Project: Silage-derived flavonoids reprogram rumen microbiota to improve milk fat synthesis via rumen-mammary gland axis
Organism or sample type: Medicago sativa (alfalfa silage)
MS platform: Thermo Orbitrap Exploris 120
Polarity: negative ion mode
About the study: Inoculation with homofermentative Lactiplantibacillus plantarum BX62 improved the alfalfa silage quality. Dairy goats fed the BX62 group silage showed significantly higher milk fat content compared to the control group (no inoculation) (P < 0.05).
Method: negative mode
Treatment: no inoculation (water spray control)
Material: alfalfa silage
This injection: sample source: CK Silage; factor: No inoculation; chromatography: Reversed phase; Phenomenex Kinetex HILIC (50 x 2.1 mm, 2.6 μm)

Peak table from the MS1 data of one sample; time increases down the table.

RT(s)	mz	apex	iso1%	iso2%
322	738.5061	1.4e6	-	-
322	803.4956	1.3e6	31	-
322	833.4999	1.2e6	-	-
322	861.5467	1.2e6	44	-
322	82.9538	1.1e6	-	-
322	741.5412	1.0e6	-	-
322	741.4696	1.0e6	50	-
322	829.4695	9.3e5	49	-
323	563.5024	2.8e6	43	-
323	251.0947	1.7e6	-	-
323	215.0317	9.3e5	-	-
323	317.2239	6.0e6	20	33
323	297.2422	4.4e6	22	-
323	381.1720	1.3e6	24	-
323	391.2506	1.3e6	25	-
323	393.2760	3.4e6	18	26
323	629.2830	1.2e6	-	-
323	588.4741	9.4e5	38	-
324	594.4638	2.0e6	31	33
324	583.4122	1.5e6	28	28
325	612.4744	3.1e6	42	33
325	647.4422	2.0e6	48	35
325	307.2628	1.4e6	24	-
325	495.3229	1.4e6	35	32
325	326.2687	1.2e6	-	-
325	599.5238	3.0e6	35	9
325	639.4950	1.4e6	37	-
326	390.2850	3.3e6	26	-
326	459.3462	1.4e6	32	-
327	79.9061	9.5e5	-	-
327	375.1829	1.6e6	20	-
327	983.5171	1.2e6	58	-
327	617.5086	1.2e6	41	-
327	522.3415	9.8e5	32	-
328	590.4901	2.1e6	38	34
328	369.2743	1.1e6	22	-
328	354.2997	5.2e6	20	-
328	390.2760	2.9e6	22	36
328	897.3994	2.3e6	32	-
328	1025.4915	1.6e6	61	-
328	630.4855	9.4e5	-	-
329	365.1623	2.2e6	-	-
329	417.2955	2.0e6	-	-
329	513.2347	1.3e6	32	-
329	473.3616	1.2e6	28	-
329	426.2996	3.6e6	29	-
329	461.1833	3.2e6	-	-
329	509.3386	3.2e6	32	31
329	462.2763	2.4e6	28	35
329	489.2953	2.4e6	32	-
329	312.2531	1.4e6	19	-
329	395.1362	1.1e6	-	-
330	431.3110	7.5e6	26	3
330	528.2980	1.1e6	27	-
330	392.2424	2.7e6	23	-
330	468.2404	1.8e6	30	-
330	384.2739	1.6e6	26	-
330	694.5059	9.6e5	49	-
331	763.3518	2.2e6	43	14
331	716.5932	1.8e6	43	36
331	285.2423	1.3e6	-	-
331	430.3075	1.3e6	-	-
331	457.3266	1.0e6	32	-
331	288.2249	1.6e6	-	-
331	574.4578	1.3e6	40	34
331	394.3310	1.1e6	27	-
332	356.2790	2.3e6	26	-
332	295.2629	1.7e6	19	-
332	601.4224	1.3e6	36	25
332	705.3497	1.2e6	-	-
332	569.2981	1.1e6	30	-
332	702.5783	1.0e6	55	32
333	569.4325	1.2e6	33	25
333	593.4322	2.0e6	38	29
333	620.4507	1.2e6	33	18
334	628.4405	1.0e6	43	-
335	479.2225	1.4e6	46	45
335	687.3397	2.4e6	42	-
335	499.1625	1.9e6	-	-
335	941.2010	1.8e6	88	101
335	968.2198	1.3e6	89	84
335	342.2632	9.2e5	-	-
336	894.6828	6.9e6	57	20
336	862.6777	5.4e6	57	-
336	686.4277	2.2e6	53	-
336	1034.6717	1.2e6	66	25
336	585.2565	1.2e6	29	-
336	661.3968	9.3e5	41	-
336	319.2396	3.7e6	19	35
336	668.4174	2.5e6	44	13
336	567.5337	1.9e6	41	-
336	372.3023	1.4e6	26	-
337	383.1878	3.6e6	31	-
337	820.1838	7.8e6	70	65
337	583.3138	3.5e6	29	-
337	847.4854	3.0e6	45	23
337	864.6827	1.0e6	-	-
338	719.3622	6.6e6	43	-
338	630.3375	2.3e6	-	-
339	609.2718	4.4e6	33	9
339	515.2633	4.1e6	38	-
339	511.3545	1.6e6	36	31
339	556.2861	1.6e6	-	-
339	665.3544	1.4e6	-	-
339	625.4585	1.4e6	44	30
339	572.4785	1.4e6	36	28
339	139.0064	1.0e6	-	-
339	395.2244	5.4e6	33	-
339	402.2998	4.1e6	26	-
339	438.2765	3.1e6	30	33
339	159.9781	2.0e6	-	-
339	409.2580	9.4e5	31	-
340	623.2872	1.8e6	40	-
340	465.2955	1.7e6	25	-
340	502.2251	1.3e6	37	-
341	629.3343	5.9e6	-	-
341	609.3909	4.7e6	41	35
341	636.4102	1.6e6	35	-
341	375.3020	9.2e5	21	40
341	633.4351	1.7e6	44	-
342	279.1261	1.7e6	15	-
342	847.4391	9.7e5	52	-
342	655.3501	7.3e6	37	-
342	527.2877	5.9e6	28	5
342	809.4949	2.4e6	47	34
342	879.3988	1.6e6	-	-
342	339.3253	1.6e6	29	-
342	657.3659	1.6e6	34	-
342	161.9129	1.5e6	-	-
342	785.4040	1.5e6	-	-
342	813.4345	1.2e6	55	-
342	745.2876	1.2e6	48	-
342	836.5134	1.1e6	-	-
342	787.4207	9.6e5	-	-
343	158.9665	1.1e6	-	-
344	158.9668	1.1e6	-	-
344	327.2529	1.0e6	-	-
345	200.8580	3.4e6	-	-
346	258.8997	1.3e6	-	-
347	160.9732	4.6e6	-	-
347	467.2921	1.4e6	30	34
347	715.5246	3.8e6	39	12
347	102.9315	3.5e6	-	-
347	117.9282	3.2e6	-	-
347	699.4948	2.9e6	39	-
347	693.4478	2.5e6	43	-
347	431.3151	2.5e6	30	-
347	494.3107	1.9e6	28	-
347	561.4276	1.7e6	42	33
347	135.8942	1.6e6	-	-
347	588.4460	1.4e6	37	-
347	638.4262	9.6e5	46	-
348	687.4940	5.9e6	39	13
348	297.2787	5.4e6	20	-
348	711.4946	5.4e6	-	-
348	671.4641	4.6e6	40	17
348	695.4633	4.5e6	43	-
348	611.4067	4.4e6	39	36
348	831.4898	2.5e6	-	-
348	669.4475	2.1e6	36	-
348	659.4633	1.9e6	42	-
348	697.4778	1.9e6	40	-
348	709.4791	1.5e6	-	-
348	691.4322	1.0e6	37	-
348	555.2827	5.7e6	-	-
348	635.4510	4.0e6	43	11
348	452.2767	2.6e6	25	-
348	649.4585	2.1e6	45	40
348	99.9253	1.7e6	-	-
348	473.2810	1.6e6	30	-
349	98.9388	6.2e6	-	-
349	136.8911	4.4e6	-	-
349	525.4508	1.7e6	35	-
349	158.9817	1.0e6	-	-
350	832.4940	1.4e6	-	-
350	248.0791	1.2e6	25	-
351	588.4746	5.6e6	37	33
351	673.5037	1.6e6	49	-
351	615.4938	4.0e6	39	9
351	103.0032	2.7e6	-	-
351	114.9336	1.5e6	-	-
351	182.9879	9.3e5	-	-
351	194.9050	3.6e6	-	-
351	216.8529	2.7e6	-	-
351	478.2925	1.4e6	-	-
352	670.4312	9.2e5	36	-
352	253.0345	3.9e6	-	-
352	477.3934	1.7e6	33	-
352	379.2838	1.0e6	-	-
353	112.9851	1.4e6	-	-
353	1027.5080	3.1e6	50	21
353	553.4247	1.9e6	42	-
353	269.2112	2.5e6	18	-
353	243.1956	2.4e6	-	-
353	257.2112	2.3e6	15	-
353	390.2996	2.0e6	23	-
353	557.4560	1.3e6	36	-
353	424.2843	9.6e5	-	-
354	925.4047	2.1e6	44	18
354	591.2597	2.0e6	42	-
354	491.2555	1.9e6	52	-
354	160.9348	1.8e6	-	-
354	417.2007	1.1e6	46	-
354	282.2510	1.1e6	-	-
354	433.2132	9.7e5	48	-
354	311.2946	9.5e5	22	-
354	712.4791	6.6e6	42	13
354	612.5190	1.9e6	37	11
354	677.3526	1.7e6	40	-
354	809.3933	1.3e6	45	-
354	311.2217	1.2e6	-	-
354	309.2060	1.0e6	-	-
354	313.2374	9.2e5	-	-
355	330.0690	1.4e6	14	-
355	146.9654	1.0e6	-	-
